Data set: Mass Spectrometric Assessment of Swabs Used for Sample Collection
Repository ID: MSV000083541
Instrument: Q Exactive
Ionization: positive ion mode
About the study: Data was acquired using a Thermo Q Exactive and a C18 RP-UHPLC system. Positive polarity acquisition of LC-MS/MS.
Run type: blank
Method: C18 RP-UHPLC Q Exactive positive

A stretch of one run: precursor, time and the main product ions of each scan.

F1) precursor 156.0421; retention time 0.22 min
strong (>30%): 156.0422
medium (5-30%): 72.9373 74.0967 90.9477 113.9637 130.0629 131.9742
weak (<5%): 56.9652 73.9378 74.9380 95.0494 96.9375 96.9688 108.9585 112.0524 114.9664 115.9641 130.1474 132.9586 140.0466

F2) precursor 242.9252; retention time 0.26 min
strong (>30%): 104.1071 106.9506
medium (5-30%): 62.9821 90.9770 107.9668 110.0580 152.0686 174.0141 196.0973 203.0529 211.0701 224.9297
weak (<5%): 60.0561 70.0654 92.1183 145.9907 157.0468 162.0922 164.9805 170.9950 173.0281 224.1275 225.0731

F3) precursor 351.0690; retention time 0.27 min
strong (>30%): 164.9201 180.8952 351.0707
medium (5-30%): 62.9821 143.0191 170.9966 189.0084 189.0380 196.8683 213.0065 214.9780 219.0480 285.0205 291.0544 296.8927
weak (<5%): 108.0067 157.0349 173.0300

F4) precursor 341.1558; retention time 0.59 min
strong (>30%): 341.1586
medium (5-30%): 203.0589 215.0584 323.1109
weak (<5%): 85.0343

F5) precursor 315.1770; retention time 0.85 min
strong (>30%): 315.1780
medium (5-30%): 173.0122 191.0226 199.0652 217.0753 297.1000 297.1307 297.1671
weak (<5%): 50.9977 143.1063 215.0365 257.0988 297.0304

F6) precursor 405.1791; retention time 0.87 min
strong (>30%): 199.0641 217.0749 245.0696
medium (5-30%): 227.0592 235.0858 263.0796 341.1637 359.1744
weak (<5%): 143.1066 246.0728 323.1528

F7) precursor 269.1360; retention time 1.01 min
strong (>30%): 269.1358
weak (<5%): 56.9652 95.0860 97.0648 137.0595 164.1444 185.0488 193.0020 222.0016 245.0108 251.0886

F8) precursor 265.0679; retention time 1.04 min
strong (>30%): 265.0675
medium (5-30%): 67.0548 70.0653 95.0491 95.0858 150.9839 205.0851 246.1501

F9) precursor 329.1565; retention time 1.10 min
strong (>30%): 329.1575
medium (5-30%): 95.9472 106.0454 146.1046

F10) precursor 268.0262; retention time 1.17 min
strong (>30%): 245.0107
medium (5-30%): 209.0791 226.9997 263.0206
weak (<5%): 184.9893 246.0132 268.0263

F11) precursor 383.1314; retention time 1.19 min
strong (>30%): 229.0383 247.0496 383.1340
medium (5-30%): 69.0324 99.0450 198.1384 203.0590 211.0285 221.0786 245.0096
weak (<5%): 60.0618

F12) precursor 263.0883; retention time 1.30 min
strong (>30%): 81.0700 99.0442 150.9835 187.0762 205.0879 205.1231 243.0159 246.1115 246.1499
medium (5-30%): 95.0859 105.0343

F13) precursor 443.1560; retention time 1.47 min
strong (>30%): 243.0541 261.0644 425.1481 443.1534
medium (5-30%): 173.0200 173.9707 199.0642 206.0562 217.0752 241.0158 257.0713 259.0253 311.3530 352.1523

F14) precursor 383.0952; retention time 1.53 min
strong (>30%): 383.0946
medium (5-30%): 154.9391

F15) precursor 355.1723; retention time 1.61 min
strong (>30%): 355.1736
medium (5-30%): 337.1249 337.1645
weak (<5%): 88.9366

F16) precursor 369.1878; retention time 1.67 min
strong (>30%): 369.1896
weak (<5%): 92.0994 182.9802 300.8771

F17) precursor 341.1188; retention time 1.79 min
strong (>30%): 341.1187
medium (5-30%): 323.1467
weak (<5%): 62.9820 81.0706 101.9604 103.0388 205.8057 239.0879 273.1291 301.1280 313.2649 314.0228

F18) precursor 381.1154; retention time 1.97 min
strong (>30%): 381.1140
weak (<5%): 59.9815 163.8064 200.0905 359.1389 368.0811

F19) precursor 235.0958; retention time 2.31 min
strong (>30%): 235.0950
medium (5-30%): 99.0440 109.0649 145.0649 147.0807 149.0966 161.0968 173.0599 175.0755 175.1119 177.0907 189.0911 190.0624 217.0859 217.1228 218.1541
weak (<5%): 93.0702 95.0492 105.0701 107.0858 119.0856 131.0860 137.0598 157.0648 171.1172 178.0862 189.0553 189.1277

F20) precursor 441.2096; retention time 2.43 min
strong (>30%): 83.0489 123.0443 143.1076 165.0547 184.0745 186.1738 248.9920 255.0548 271.0605 351.2152 423.1991

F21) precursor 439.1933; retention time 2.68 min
strong (>30%): 439.1868
medium (5-30%): 70.0653 71.0494 85.0652 87.0444 88.9974 95.0492 99.0439 107.0853 109.0645 119.0763 119.1448 155.0700 184.0736 189.1286 206.8842 221.0828 349.0360 421.1815
weak (<5%): 149.0584

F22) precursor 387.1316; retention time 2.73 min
strong (>30%): 231.0542 249.0646
medium (5-30%): 167.0701 181.0496 213.0437 247.0267 387.1338
weak (<5%): 123.0439 137.0598 151.0393 169.0495 232.0576

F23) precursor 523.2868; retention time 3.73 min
strong (>30%): 523.2868
medium (5-30%): 59.0495 79.0544 81.0702 83.0493 93.0700 95.0493 95.0855 97.0651 99.0443 99.0806 107.0857 109.0648 109.1016 119.0861 123.0805 125.0964 127.1119 133.1013 137.0962 145.1008 155.1071 161.0967 163.1130 181.0503 299.0814 307.1531 317.0914

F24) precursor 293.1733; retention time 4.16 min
strong (>30%): 293.1725
medium (5-30%): 67.0546 71.0494 71.0858 81.0701 83.0493 93.0700 95.0492 95.0855 99.0805 105.0700 107.0856 109.1013 119.0855 121.1012 123.0805 125.0597 125.0960 127.1120 133.1014 137.0961 147.1169 149.0963 151.1118 153.0909 163.1118 275.1634 275.2007

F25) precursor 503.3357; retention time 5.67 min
strong (>30%): 71.0494 81.0701 83.0859 89.0598 93.0702 95.0855 99.0804 107.0857 109.0647 109.1010 121.1011 123.0804 125.0960 133.0859 135.0805 147.1166 149.0965 163.1117 485.3246
medium (5-30%): 83.0492 97.0649 99.0441 105.0702 127.1111 151.0753 173.1328 197.1324 290.2099

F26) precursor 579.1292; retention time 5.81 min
strong (>30%): 150.9841 212.9845 239.0001 265.0156 283.0261
medium (5-30%): 81.0336 105.0335 176.9998 182.9739 194.9738 195.0103 220.9896 284.0293
weak (<5%): 105.0699 168.9946 200.9845 240.0036 266.0186 306.0415

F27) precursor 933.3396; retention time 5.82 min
strong (>30%): 149.0600 197.0123 267.0531 371.0800 451.0373 619.2258
medium (5-30%): 105.0336 215.0229 285.0658 327.0549 469.0458 620.2283
weak (<5%): 51.9043 82.9007 91.0544 93.0703 95.0489 102.0805 136.9012 194.1692 223.0285 249.0444 347.0145 540.5650 559.3483 573.5480 587.5577 591.8154

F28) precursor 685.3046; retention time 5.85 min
strong (>30%): 371.1881 389.1987
medium (5-30%): 245.0469 335.1661 351.1592 353.1777 369.1847 370.1914 372.1915 387.2066 390.2016
weak (<5%): 229.0526 333.1530 388.2025

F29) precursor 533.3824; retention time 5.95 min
strong (>30%): 533.3837
weak (<5%): 57.0706 81.0701 89.0598 93.0700 95.0855 99.0443 107.0854 109.0649 109.1014 119.0853 155.1073 257.2507

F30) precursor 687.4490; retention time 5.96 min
strong (>30%): 371.1884 389.1989
medium (5-30%): 245.0469 335.1672 351.1608 353.1778 369.1716 372.1906 390.2026
weak (<5%): 89.0599 133.0860 229.0525 323.1668 333.1496 336.1699 354.1811 370.1917 388.2015 412.2147

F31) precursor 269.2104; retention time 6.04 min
strong (>30%): 95.0855 269.2094
medium (5-30%): 57.0703 67.0547 69.0701 71.0494 71.0858 81.0701 83.0857 85.1012 93.0701 107.0858 109.1014 121.1012 135.1164 147.1167 169.1588 209.1901 251.2004
weak (<5%): 55.0546 58.9798 97.0648 97.1013 99.0807 105.0344 133.1020 215.1809 245.0692

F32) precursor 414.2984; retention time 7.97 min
strong (>30%): 414.2936
medium (5-30%): 354.2774
weak (<5%): 50.9977 55.0550 57.0704 67.0694 69.0702 71.0859 81.0701 85.1015 93.0698 95.0856 97.1013 107.0857 109.1011 119.0861 133.0856 145.1010 147.1168 149.0601 159.1167 201.1612 327.9728 373.2718

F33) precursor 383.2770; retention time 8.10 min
strong (>30%): 383.2768
medium (5-30%): 81.0701 226.0878
weak (<5%): 57.0703 60.9829 69.9030 114.9937 210.9756

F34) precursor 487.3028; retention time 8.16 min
strong (>30%): 487.3002
weak (<5%): 71.0855 327.2921 401.4182

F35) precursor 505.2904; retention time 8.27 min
strong (>30%): 62.9822 505.2894
weak (<5%): 84.8767 91.9281 181.0143 438.4767 472.2531
